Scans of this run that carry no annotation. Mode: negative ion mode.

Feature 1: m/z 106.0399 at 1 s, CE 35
msms <- data.frame(mz = c(59.9953, 64.0181, 65.0133, 79.0289, 106.0399),
  i = c(1, 11, 14, 1, 100))

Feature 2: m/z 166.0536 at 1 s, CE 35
msms <- data.frame(mz = c(79.9562, 80.9640, 166.0535),
  i = c(47, 3, 100))

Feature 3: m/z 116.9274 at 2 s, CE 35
msms <- data.frame(mz = c(73.0283, 90.0086, 99.9246, 116.9274),
  i = c(1, 3, 20, 100))

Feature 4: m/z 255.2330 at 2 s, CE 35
msms <- data.frame(mz = c(255.2329),
  i = c(100))

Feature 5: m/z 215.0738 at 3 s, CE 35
msms <- data.frame(mz = c(65.9570, 66.9649, 93.0527, 138.0388, 142.9962, 143.9998, 144.0081, 147.1000, 149.1156, 215.0738),
  i = c(11, 22, 3, 2, 4, 6, 5, 8, 13, 100))

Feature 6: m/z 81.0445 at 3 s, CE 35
msms <- data.frame(mz = c(64.0181, 65.0133, 81.0446),
  i = c(5, 17, 100))

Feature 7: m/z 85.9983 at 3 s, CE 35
msms <- data.frame(mz = c(60.0373, 70.9112, 79.0310, 79.0515, 85.9984),
  i = c(1, 1, 1, 1, 100))

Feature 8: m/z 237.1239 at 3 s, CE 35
msms <- data.frame(mz = c(68.8815, 115.1085, 136.8611, 150.1280, 193.1339, 195.1394, 213.2550, 237.1242),
  i = c(1, 1, 1, 1, 7, 1, 1, 100))

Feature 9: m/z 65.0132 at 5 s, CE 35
msms <- data.frame(mz = c(64.0055, 64.9691, 65.0133),
  i = c(3, 1, 100))

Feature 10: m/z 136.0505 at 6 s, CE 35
msms <- data.frame(mz = c(61.9871, 63.9613, 65.0134, 65.9974, 67.0290, 77.0870, 96.0319, 106.0399, 118.0399, 136.0509),
  i = c(21, 31, 40, 23, 38, 19, 20, 40, 48, 100))

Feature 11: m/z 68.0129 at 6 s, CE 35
msms <- data.frame(mz = c(50.0024, 65.9973, 68.0130),
  i = c(36, 3, 100))

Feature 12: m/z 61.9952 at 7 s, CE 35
msms <- data.frame(mz = c(60.9920, 61.9872, 61.9952),
  i = c(1, 100, 32))

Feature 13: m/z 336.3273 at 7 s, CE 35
msms <- data.frame(mz = c(58.0287, 151.0925, 151.9604, 158.8041, 215.1528, 226.9601, 242.0163, 262.9508, 284.7318, 336.3275),
  i = c(4, 2, 2, 2, 2, 2, 2, 2, 2, 100))

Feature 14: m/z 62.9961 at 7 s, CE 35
msms <- data.frame(mz = c(60.9919, 62.9961),
  i = c(1, 100))

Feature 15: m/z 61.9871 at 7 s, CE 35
msms <- data.frame(mz = c(60.9920, 61.9872, 61.9952),
  i = c(1, 100, 33))

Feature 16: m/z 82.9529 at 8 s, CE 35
msms <- data.frame(mz = c(66.9580, 82.9529),
  i = c(5, 100))

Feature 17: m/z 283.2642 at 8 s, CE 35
msms <- data.frame(mz = c(283.2644),
  i = c(100))

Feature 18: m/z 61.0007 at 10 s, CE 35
msms <- data.frame(mz = c(60.9919),
  i = c(100))

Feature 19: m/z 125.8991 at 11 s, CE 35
msms <- data.frame(mz = c(52.5269, 55.8952, 56.5136, 69.3476, 72.2231, 72.7252, 112.2776, 121.3576, 125.8988),
  i = c(2, 2, 2, 2, 2, 3, 3, 3, 100))

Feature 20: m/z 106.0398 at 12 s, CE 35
msms <- data.frame(mz = c(59.9952, 64.0181, 65.0133, 79.0289, 106.0399),
  i = c(1, 10, 14, 1, 100))

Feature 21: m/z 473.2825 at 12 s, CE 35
msms <- data.frame(mz = c(67.0753, 83.0215, 205.1597, 219.1772, 249.0755, 267.8233, 416.8394, 457.2518, 473.2827),
  i = c(1, 1, 8, 2, 1, 1, 1, 4, 100))

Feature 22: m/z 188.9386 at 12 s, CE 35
msms <- data.frame(mz = c(56.9946, 59.9841, 65.0133, 82.0398, 82.9529, 106.0399, 147.0667, 162.0664, 162.9594, 188.9387),
  i = c(90, 16, 3, 2, 3, 5, 8, 3, 3, 100))

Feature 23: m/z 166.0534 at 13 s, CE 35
msms <- data.frame(mz = c(79.9562, 80.9640, 90.0086, 166.0536),
  i = c(48, 4, 1, 100))

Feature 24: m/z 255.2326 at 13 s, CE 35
msms <- data.frame(mz = c(255.2329),
  i = c(100))

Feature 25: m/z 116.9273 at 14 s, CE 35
msms <- data.frame(mz = c(73.0282, 90.0086, 99.9246, 116.9274),
  i = c(1, 2, 20, 100))

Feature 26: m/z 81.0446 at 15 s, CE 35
msms <- data.frame(mz = c(64.0181, 65.0133, 81.0446),
  i = c(5, 18, 100))

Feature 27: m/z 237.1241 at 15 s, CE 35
msms <- data.frame(mz = c(102.0756, 143.1771, 150.1279, 191.1188, 193.1339, 193.2257, 204.8727, 237.1242),
  i = c(1, 1, 1, 1, 7, 1, 1, 100))

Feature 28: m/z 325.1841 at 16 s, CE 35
msms <- data.frame(mz = c(97.1066, 183.0114, 184.0193, 212.1086, 216.0089, 226.9363, 237.0618, 246.2052, 281.9712, 325.1844),
  i = c(1, 16, 3, 1, 1, 1, 1, 1, 1, 100))

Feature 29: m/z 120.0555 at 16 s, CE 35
msms <- data.frame(mz = c(61.9871, 65.0133, 79.0289, 79.9560, 93.0448, 120.0556),
  i = c(3, 3, 3, 1, 2, 100))

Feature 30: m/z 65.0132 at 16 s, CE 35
msms <- data.frame(mz = c(64.0055, 64.9691, 65.0133),
  i = c(2, 1, 100))

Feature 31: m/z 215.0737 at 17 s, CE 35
msms <- data.frame(mz = c(65.9570, 66.9648, 92.0492, 93.0527, 142.9963, 143.9998, 144.0080, 147.0999, 149.1155, 215.0736),
  i = c(11, 20, 3, 4, 4, 4, 5, 8, 14, 100))

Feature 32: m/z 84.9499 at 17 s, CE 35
msms <- data.frame(mz = c(68.9551, 84.9500),
  i = c(6, 100))

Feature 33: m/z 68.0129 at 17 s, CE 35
msms <- data.frame(mz = c(50.0024, 65.9973, 68.0130),
  i = c(40, 4, 100))

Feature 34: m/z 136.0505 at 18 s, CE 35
msms <- data.frame(mz = c(63.9613, 65.0133, 66.0085, 67.0290, 83.0235, 93.0332, 96.0318, 106.0397, 118.0401, 136.0508),
  i = c(19, 37, 20, 34, 16, 18, 29, 33, 50, 100))

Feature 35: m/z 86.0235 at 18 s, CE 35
msms <- data.frame(mz = c(57.9555, 62.9570, 63.8983, 86.0235),
  i = c(6, 6, 6, 100))

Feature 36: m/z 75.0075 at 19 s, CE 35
msms <- data.frame(mz = c(58.5766, 59.9661, 60.1679, 61.4221, 64.7423, 72.9920, 73.2052, 75.0076),
  i = c(3, 18, 3, 3, 3, 3, 3, 100))

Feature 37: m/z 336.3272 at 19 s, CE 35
msms <- data.frame(mz = c(58.0286, 63.9134, 77.9334, 89.9533, 282.2018, 336.3275),
  i = c(5, 2, 1, 1, 2, 100))

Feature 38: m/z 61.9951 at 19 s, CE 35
msms <- data.frame(mz = c(60.9919, 61.9872, 61.9952),
  i = c(1, 100, 45))

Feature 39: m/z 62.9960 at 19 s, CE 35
msms <- data.frame(mz = c(62.9961),
  i = c(100))

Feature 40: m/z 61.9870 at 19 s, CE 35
msms <- data.frame(mz = c(60.9919, 61.9872, 61.9952),
  i = c(1, 100, 43))

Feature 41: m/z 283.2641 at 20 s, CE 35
msms <- data.frame(mz = c(218.2764, 283.2642),
  i = c(1, 100))

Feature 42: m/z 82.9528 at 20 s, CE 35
msms <- data.frame(mz = c(66.9580, 82.9529),
  i = c(5, 100))

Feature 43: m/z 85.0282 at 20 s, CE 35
msms <- data.frame(mz = c(68.9551, 85.0283),
  i = c(83, 100))

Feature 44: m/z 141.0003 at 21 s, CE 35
msms <- data.frame(mz = c(63.9612, 67.8926, 67.9827, 74.9926, 93.0333, 99.0549, 100.8503, 100.9257, 131.1331, 141.0007),
  i = c(92, 16, 16, 71, 30, 29, 17, 19, 17, 100))

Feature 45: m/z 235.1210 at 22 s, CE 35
msms <- data.frame(mz = c(177.0914, 190.0993, 207.1385, 216.1027, 217.0865, 217.1102, 218.0946, 220.0976, 220.1463, 235.1213),
  i = c(33, 3, 3, 2, 4, 4, 14, 5, 2, 100))

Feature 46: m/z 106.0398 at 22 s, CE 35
msms <- data.frame(mz = c(64.0181, 65.0133, 76.9889, 79.0855, 82.9966, 97.1139, 98.8994, 106.0399),
  i = c(11, 14, 1, 1, 1, 1, 1, 100))

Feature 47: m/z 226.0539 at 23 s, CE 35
msms <- data.frame(mz = c(57.0334, 61.9872, 92.0493, 141.0005, 156.0116, 166.0538, 199.0615, 208.1695, 220.8222, 226.0539),
  i = c(98, 11, 6, 39, 100, 6, 5, 5, 12, 63))

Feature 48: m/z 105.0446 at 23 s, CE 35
msms <- data.frame(mz = c(59.0674, 60.9770, 64.0181, 65.0133, 77.9422, 105.0447),
  i = c(2, 2, 30, 8, 2, 100))

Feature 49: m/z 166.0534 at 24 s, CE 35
msms <- data.frame(mz = c(79.9561, 80.9640, 166.0535),
  i = c(47, 4, 100))

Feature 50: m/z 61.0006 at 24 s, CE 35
msms <- data.frame(mz = c(60.9919),
  i = c(100))

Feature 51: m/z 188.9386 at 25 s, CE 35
msms <- data.frame(mz = c(56.9946, 59.9840, 82.9528, 106.0398, 114.9637, 147.0667, 148.0510, 162.0664, 162.9593, 188.9387),
  i = c(94, 18, 2, 4, 2, 4, 3, 2, 4, 100))

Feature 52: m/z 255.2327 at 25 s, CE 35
msms <- data.frame(mz = c(255.2329),
  i = c(100))

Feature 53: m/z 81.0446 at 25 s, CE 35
msms <- data.frame(mz = c(64.0181, 65.0133, 81.0446),
  i = c(5, 19, 100))

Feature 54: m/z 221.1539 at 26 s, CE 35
msms <- data.frame(mz = c(56.9945, 72.9686, 90.9395, 127.0755, 154.9460, 161.0430, 164.0833, 205.1226, 207.1384, 221.1543),
  i = c(3, 1, 1, 1, 1, 1, 1, 1, 1, 100))

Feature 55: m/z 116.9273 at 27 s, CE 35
msms <- data.frame(mz = c(73.0283, 90.0085, 99.9246, 116.9274),
  i = c(1, 3, 18, 100))

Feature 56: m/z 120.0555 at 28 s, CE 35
msms <- data.frame(mz = c(61.9871, 65.0133, 65.9973, 79.0289, 120.0556),
  i = c(3, 3, 1, 3, 100))

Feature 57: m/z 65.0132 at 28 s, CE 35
msms <- data.frame(mz = c(64.0054, 64.9690, 65.0133),
  i = c(2, 1, 100))

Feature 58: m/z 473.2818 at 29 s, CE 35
msms <- data.frame(mz = c(78.9579, 100.8743, 118.9160, 188.9390, 205.1596, 304.7511, 373.2959, 416.8423, 457.2530, 473.2830),
  i = c(1, 1, 1, 1, 6, 1, 1, 1, 3, 100))

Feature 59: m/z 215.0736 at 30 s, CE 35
msms <- data.frame(mz = c(65.9570, 66.9648, 92.0494, 93.0527, 142.9963, 143.9997, 144.0081, 147.0998, 149.1156, 215.0736),
  i = c(12, 22, 2, 4, 3, 4, 5, 8, 13, 100))

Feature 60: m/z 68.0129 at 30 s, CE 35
msms <- data.frame(mz = c(50.0025, 65.9973, 68.0130),
  i = c(33, 2, 100))

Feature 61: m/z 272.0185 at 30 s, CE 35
msms <- data.frame(mz = c(79.9562, 103.0311, 166.0536, 166.9099, 192.7907, 203.0599),
  i = c(10, 2, 100, 2, 2, 2))

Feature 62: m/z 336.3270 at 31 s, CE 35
msms <- data.frame(mz = c(58.0285, 63.9203, 66.9943, 144.1253, 198.7788, 224.8711, 226.9415, 319.2993, 336.3274),
  i = c(5, 2, 1, 2, 2, 1, 2, 2, 100))

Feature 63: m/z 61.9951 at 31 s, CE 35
msms <- data.frame(mz = c(60.9919, 61.9872, 61.9952),
  i = c(1, 100, 54))

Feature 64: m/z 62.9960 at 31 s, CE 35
msms <- data.frame(mz = c(60.9919, 62.9961),
  i = c(1, 100))

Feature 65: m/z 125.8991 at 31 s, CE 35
msms <- data.frame(mz = c(52.0553, 59.0718, 75.9093, 75.9533, 75.9770, 76.0110, 88.8904, 96.1147, 98.0235, 125.8987),
  i = c(2, 2, 2, 2, 2, 2, 2, 2, 2, 100))

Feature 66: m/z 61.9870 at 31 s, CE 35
msms <- data.frame(mz = c(60.9919, 61.9872, 61.9952),
  i = c(1, 100, 54))

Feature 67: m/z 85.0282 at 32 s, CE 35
msms <- data.frame(mz = c(68.9551, 85.0283),
  i = c(75, 100))

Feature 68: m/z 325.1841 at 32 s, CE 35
msms <- data.frame(mz = c(53.9309, 183.0114, 217.9411, 325.1844),
  i = c(1, 17, 1, 100))

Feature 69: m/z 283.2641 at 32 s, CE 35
msms <- data.frame(mz = c(283.2644),
  i = c(100))

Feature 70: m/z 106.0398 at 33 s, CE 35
msms <- data.frame(mz = c(59.9952, 64.0180, 65.0133, 79.0291, 106.0399),
  i = c(1, 11, 16, 1, 100))

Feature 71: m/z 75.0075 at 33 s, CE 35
msms <- data.frame(mz = c(59.9627, 59.9660, 75.0075),
  i = c(3, 17, 100))

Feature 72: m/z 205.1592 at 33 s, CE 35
msms <- data.frame(mz = c(56.9946, 59.9841, 72.9684, 79.9562, 107.0351, 125.8987, 166.0535, 189.1278, 205.1592),
  i = c(12, 2, 1, 1, 1, 1, 4, 1, 100))

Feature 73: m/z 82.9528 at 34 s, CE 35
msms <- data.frame(mz = c(66.9580, 82.9529),
  i = c(6, 100))

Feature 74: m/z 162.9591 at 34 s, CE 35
msms <- data.frame(mz = c(56.9946, 61.9871, 82.0399, 95.0602, 120.0555, 121.0508, 122.9665, 136.0504, 140.9772, 162.9594),
  i = c(100, 2, 4, 2, 2, 21, 40, 5, 29, 10))

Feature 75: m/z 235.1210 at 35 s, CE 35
msms <- data.frame(mz = c(177.0914, 190.0994, 207.1384, 216.1024, 217.0870, 217.1108, 218.0945, 220.0976, 220.1465, 235.1212),
  i = c(33, 2, 4, 2, 4, 5, 15, 5, 2, 100))

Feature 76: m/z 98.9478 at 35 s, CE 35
msms <- data.frame(mz = c(75.9315, 82.9529, 98.9479),
  i = c(1, 2, 100))

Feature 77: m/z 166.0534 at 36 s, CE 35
msms <- data.frame(mz = c(79.9561, 80.9640, 166.0535),
  i = c(46, 4, 100))

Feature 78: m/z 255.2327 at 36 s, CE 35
msms <- data.frame(mz = c(255.2328),
  i = c(100))

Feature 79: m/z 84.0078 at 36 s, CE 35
msms <- data.frame(mz = c(57.0334, 75.9791, 84.0081),
  i = c(100, 37, 45))

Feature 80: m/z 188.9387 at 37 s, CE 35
msms <- data.frame(mz = c(56.9946, 59.9841, 100.9844, 106.0399, 114.9637, 120.0557, 147.0667, 148.0510, 162.9594, 188.9388),
  i = c(98, 14, 2, 3, 2, 2, 3, 2, 4, 100))

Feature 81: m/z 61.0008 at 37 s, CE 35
msms <- data.frame(mz = c(60.9919),
  i = c(100))

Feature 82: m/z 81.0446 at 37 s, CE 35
msms <- data.frame(mz = c(64.0181, 65.0133, 81.0446),
  i = c(5, 18, 100))

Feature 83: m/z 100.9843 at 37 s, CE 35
msms <- data.frame(mz = c(56.9946, 58.0286, 60.9919, 83.0959),
  i = c(100, 18, 51, 11))

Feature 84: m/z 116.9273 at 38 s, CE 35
msms <- data.frame(mz = c(60.9919, 73.0282, 90.0085, 99.9246, 116.9274),
  i = c(1, 1, 2, 20, 100))

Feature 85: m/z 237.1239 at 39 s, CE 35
msms <- data.frame(mz = c(71.9490, 75.9914, 86.8678, 107.8927, 150.1276, 193.1339, 218.9081, 237.1242),
  i = c(1, 1, 1, 1, 1, 6, 2, 100))

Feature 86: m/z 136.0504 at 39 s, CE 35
msms <- data.frame(mz = c(63.9612, 94.0398, 96.0316, 136.0506),
  i = c(83, 45, 54, 100))

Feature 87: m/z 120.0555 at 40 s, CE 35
msms <- data.frame(mz = c(52.0425, 61.9872, 79.0289, 79.9560, 80.0440, 93.0333, 94.9915, 105.0318, 120.0556),
  i = c(1, 3, 5, 2, 2, 2, 2, 2, 100))

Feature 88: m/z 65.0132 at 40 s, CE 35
msms <- data.frame(mz = c(64.0056, 64.9691, 65.0133),
  i = c(2, 1, 100))

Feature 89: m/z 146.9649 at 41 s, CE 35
msms <- data.frame(mz = c(54.9026, 57.0824, 57.9743, 61.9871, 65.0133, 73.0612, 105.0447, 106.0400, 119.0238, 120.0551),
  i = c(2, 3, 3, 100, 3, 3, 5, 3, 5, 3))

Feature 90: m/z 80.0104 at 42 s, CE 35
msms <- data.frame(mz = c(61.9695, 63.9613, 69.9037),
  i = c(100, 79, 60))

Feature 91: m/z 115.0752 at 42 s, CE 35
msms <- data.frame(mz = c(71.0127, 71.0491, 73.0396, 76.0971, 97.9301, 115.0753),
  i = c(11, 14, 11, 5, 12, 100))

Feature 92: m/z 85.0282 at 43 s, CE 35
msms <- data.frame(mz = c(68.9550, 70.0319, 85.0282),
  i = c(52, 10, 100))

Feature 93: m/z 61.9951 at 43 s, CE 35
msms <- data.frame(mz = c(60.9919, 61.9872, 61.9953),
  i = c(1, 100, 58))

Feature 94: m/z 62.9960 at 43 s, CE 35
msms <- data.frame(mz = c(62.9961),
  i = c(100))

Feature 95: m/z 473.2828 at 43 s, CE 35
msms <- data.frame(mz = c(83.0518, 98.8537, 152.1539, 174.9699, 205.1592, 206.9488, 416.8412, 438.8417, 457.2516, 473.2825),
  i = c(1, 1, 1, 1, 7, 1, 3, 1, 5, 100))

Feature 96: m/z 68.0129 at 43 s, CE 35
msms <- data.frame(mz = c(50.0024, 56.3643, 65.9974, 68.0130),
  i = c(33, 1, 3, 100))

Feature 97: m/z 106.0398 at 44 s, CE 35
msms <- data.frame(mz = c(64.0181, 65.0133, 79.0289, 106.0399),
  i = c(13, 15, 1, 100))

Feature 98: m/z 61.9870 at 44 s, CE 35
msms <- data.frame(mz = c(60.9919, 61.9872, 61.9952),
  i = c(1, 100, 60))

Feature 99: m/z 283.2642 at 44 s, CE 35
msms <- data.frame(mz = c(283.2643),
  i = c(100))

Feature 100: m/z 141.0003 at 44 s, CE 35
msms <- data.frame(mz = c(51.8978, 63.9612, 74.9926, 93.9351, 96.1267, 98.0898, 102.8872, 141.0005),
  i = c(15, 83, 54, 13, 12, 11, 13, 100))

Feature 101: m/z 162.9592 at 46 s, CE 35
msms <- data.frame(mz = c(56.9946, 61.9872, 65.0134, 82.0399, 100.9846, 121.0510, 122.9665, 136.0508, 140.9772, 162.9593),
  i = c(100, 3, 1, 3, 2, 11, 40, 3, 30, 10))

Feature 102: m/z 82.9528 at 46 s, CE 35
msms <- data.frame(mz = c(66.9580, 82.9529),
  i = c(5, 100))

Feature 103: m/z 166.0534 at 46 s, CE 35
msms <- data.frame(mz = c(79.9561, 80.9639, 166.0535),
  i = c(48, 4, 100))

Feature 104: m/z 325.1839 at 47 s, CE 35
msms <- data.frame(mz = c(74.9778, 75.9436, 86.0193, 183.0113, 184.0194, 216.0099, 222.1121, 224.9623, 243.7466, 325.1845),
  i = c(1, 2, 1, 15, 3, 1, 2, 1, 1, 100))

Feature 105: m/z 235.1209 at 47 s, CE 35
msms <- data.frame(mz = c(177.0913, 190.0993, 207.1384, 216.1026, 217.0862, 217.1102, 218.0944, 220.0975, 220.1464, 235.1212),
  i = c(29, 3, 4, 2, 4, 4, 13, 5, 2, 100))

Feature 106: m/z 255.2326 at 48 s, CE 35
msms <- data.frame(mz = c(255.2330),
  i = c(100))

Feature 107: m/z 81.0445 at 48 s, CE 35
msms <- data.frame(mz = c(64.0181, 65.0133, 81.0446),
  i = c(5, 16, 100))

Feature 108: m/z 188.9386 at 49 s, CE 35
msms <- data.frame(mz = c(56.9946, 59.9841, 65.0133, 82.0398, 106.0399, 120.0556, 147.0667, 162.0664, 162.9590, 188.9387),
  i = c(98, 14, 1, 1, 3, 2, 3, 1, 4, 100))

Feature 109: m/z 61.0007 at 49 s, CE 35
msms <- data.frame(mz = c(60.9919),
  i = c(100))

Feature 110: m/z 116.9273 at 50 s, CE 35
msms <- data.frame(mz = c(73.0282, 90.0085, 99.9246, 116.9274),
  i = c(2, 2, 18, 100))

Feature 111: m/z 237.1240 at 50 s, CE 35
msms <- data.frame(mz = c(66.9453, 72.9194, 91.0479, 107.9210, 150.1279, 175.9258, 193.1341, 218.0219, 218.0342, 237.1242),
  i = c(1, 1, 1, 1, 2, 1, 7, 1, 1, 100))

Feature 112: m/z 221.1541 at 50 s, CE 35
msms <- data.frame(mz = c(56.9946, 59.9840, 72.9686, 114.9367, 121.0284, 123.9007, 127.0750, 164.0835, 207.1387, 221.1543),
  i = c(2, 1, 1, 1, 1, 1, 1, 1, 1, 100))

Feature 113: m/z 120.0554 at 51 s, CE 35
msms <- data.frame(mz = c(61.9872, 65.0133, 65.9974, 79.0289, 79.9562, 120.0556),
  i = c(2, 3, 2, 4, 2, 100))

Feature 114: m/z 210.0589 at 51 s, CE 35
msms <- data.frame(mz = c(63.9613, 64.9691, 92.0494, 141.0006, 144.0811, 146.0968, 156.0116, 156.0555, 183.0668, 210.0591),
  i = c(14, 13, 8, 65, 2, 2, 49, 2, 3, 100))

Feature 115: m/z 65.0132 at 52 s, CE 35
msms <- data.frame(mz = c(63.9612, 64.0055, 64.9690, 65.0133),
  i = c(1, 3, 2, 100))

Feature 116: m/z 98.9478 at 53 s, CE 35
msms <- data.frame(mz = c(72.9529, 82.9529, 98.9479),
  i = c(1, 3, 100))

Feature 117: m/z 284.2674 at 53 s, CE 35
msms <- data.frame(mz = c(59.9121, 61.9872, 66.8917, 75.9590, 137.8670, 188.9387, 240.1472, 244.8742, 244.9799, 284.2677),
  i = c(1, 1, 1, 1, 1, 1, 1, 1, 1, 100))

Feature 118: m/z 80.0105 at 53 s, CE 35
msms <- data.frame(mz = c(54.9949, 61.9693, 63.9613, 65.0218, 66.9102),
  i = c(91, 77, 100, 86, 76))

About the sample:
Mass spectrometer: Q Exactive
Treatment: 13C7,15N-labelled homarine
Time: 12 hours
Setting: Puget Sound seawater, 8 m depth, summer
Latitude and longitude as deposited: 48.15 N, 123.01 W
Method: HILIC negative mode DDA
Dose: 90 nM
Material: marine particulate matter on filter
Dataset: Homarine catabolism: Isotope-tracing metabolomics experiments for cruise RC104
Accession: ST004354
